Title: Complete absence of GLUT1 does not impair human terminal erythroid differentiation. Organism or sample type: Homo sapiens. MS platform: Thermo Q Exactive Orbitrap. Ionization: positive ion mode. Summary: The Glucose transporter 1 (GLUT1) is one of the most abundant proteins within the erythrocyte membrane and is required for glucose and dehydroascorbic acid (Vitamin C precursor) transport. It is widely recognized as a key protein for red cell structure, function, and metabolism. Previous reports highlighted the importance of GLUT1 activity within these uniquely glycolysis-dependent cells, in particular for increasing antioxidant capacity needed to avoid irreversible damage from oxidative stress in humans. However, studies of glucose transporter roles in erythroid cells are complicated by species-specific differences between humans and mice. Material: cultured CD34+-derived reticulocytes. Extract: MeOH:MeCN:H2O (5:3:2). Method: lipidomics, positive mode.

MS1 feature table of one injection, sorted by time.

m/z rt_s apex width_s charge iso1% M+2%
661.527 157 5.9e5 5 - - -
808.512 157 4.0e5 6 - - -
477.369 157 3.6e5 9 1 32 -
838.558 157 2.5e5 14 - - -
784.584 158 7.4e5 9 1 46 19
824.578 158 4.6e5 12 1 50 -
738.506 158 3.8e5 10 - - -
719.569 158 3.0e5 5 1 42 -
337.273 158 2.2e5 10 - - -
858.527 158 2.0e5 5 - - -
934.639 159 1.2e7 5 1 61 -
975.665 159 8.4e6 5 1 64 -
802.594 159 4.6e6 8 1 50 17
132.138 159 2.5e6 74 1 8 -
834.527 159 7.3e5 6 1 47 -
599.503 159 3.2e5 5 - - -
687.543 159 3.2e5 5 1 42 -
369.352 159 2.9e5 5 1 34 -
339.289 159 2.2e5 10 1 23 -
859.531 159 2.1e5 6 - - -
764.521 159 2.0e5 12 1 49 -
756.517 159 2.0e5 10 1 40 -
699.542 159 2.0e5 5 - - -
784.512 160 8.8e5 5 1 48 27
366.373 160 3.8e5 8 - - -
748.526 160 3.7e5 10 1 49 -
433.331 160 2.5e5 6 1 30 -
675.543 162 2.1e7 5 1 41 -
810.527 162 7.6e6 5 1 50 -
800.579 162 3.2e6 8 1 53 -
625.518 162 5.6e5 5 - - -
860.647 162 4.2e5 6 1 48 21
832.509 162 4.1e5 5 - - -
858.632 162 3.7e5 5 1 53 -
678.557 162 3.2e5 8 - - -
842.582 163 5.0e5 5 1 57 -
722.511 163 4.0e5 10 - - -
828.609 163 3.4e5 9 1 45 21
801.549 163 2.1e5 8 - - -
790.559 163 2.0e5 10 1 38 -
701.558 164 1.5e7 5 1 44 -
798.528 164 1.0e6 5 1 51 13
723.487 164 3.1e5 4 - - -
1169.760 164 2.1e5 6 1 81 -
429.372 166 3.5e6 5 - - -
383.330 166 1.1e6 5 1 29 -
862.558 166 8.5e5 5 1 51 -
778.537 166 7.6e5 5 1 48 -
704.522 166 3.5e5 5 1 48 -
728.522 166 2.9e5 6 1 43 -
689.558 167 7.3e6 5 1 42 10
730.537 167 3.9e6 6 1 48 -
754.537 167 3.7e6 5 1 46 -
836.542 167 3.2e6 6 1 50 -
1031.691 167 1.9e6 4 - - -
904.589 167 1.6e6 4 - - -
788.590 167 1.0e6 6 1 47 -
727.574 167 7.6e5 4 1 43 -
887.562 167 6.2e5 4 1 75 -
1267.833 167 5.8e5 10 1 83 -
447.346 167 5.4e5 8 1 27 -
577.518 167 2.3e5 5 - - -
812.542 168 3.6e7 5 1 49 13
627.534 168 2.8e6 5 1 43 -
834.524 168 1.4e6 5 1 47 -
715.574 168 6.8e5 4 - - -
505.400 168 5.8e5 6 1 29 -
1283.828 168 5.5e5 4 1 100 -
826.558 168 5.3e5 5 - - -
788.543 168 5.2e5 6 - - -
737.499 168 4.2e5 5 - - -
773.639 168 3.5e5 5 - - -
736.490 168 3.5e5 5 - - -
854.567 168 2.8e5 5 - - -
519.343 168 2.8e5 18 1 32 -
341.305 168 2.2e5 5 - - -
868.462 168 1.8e5 4 - - -
780.552 169 9.4e6 5 1 48 -
838.605 169 2.4e6 5 1 50 -
385.346 169 1.5e6 4 - - -
830.568 169 1.3e6 4 1 53 -
888.620 169 3.5e5 5 - - -
713.494 169 2.2e5 6 - - -
703.573 171 9.4e7 4 1 44 11
756.552 171 1.0e7 6 1 49 -
462.146 171 6.8e6 5 1 37 22
445.119 171 4.8e6 5 1 37 22
838.557 171 4.3e6 6 1 47 -
814.605 171 3.0e6 5 1 45 -
768.552 171 2.7e6 5 1 44 -
864.573 171 1.0e6 4 1 52 -
826.597 171 8.0e5 15 1 49 -
429.088 171 4.6e5 5 1 33 -
802.537 171 2.0e5 6 - - -
860.539 171 1.9e5 6 - - -
706.537 172 6.1e6 4 1 43 -
744.552 172 3.1e6 5 1 42 -
738.506 172 2.8e6 5 1 44 -
788.520 172 2.7e6 4 1 53 -
798.563 172 3.1e5 5 - - -
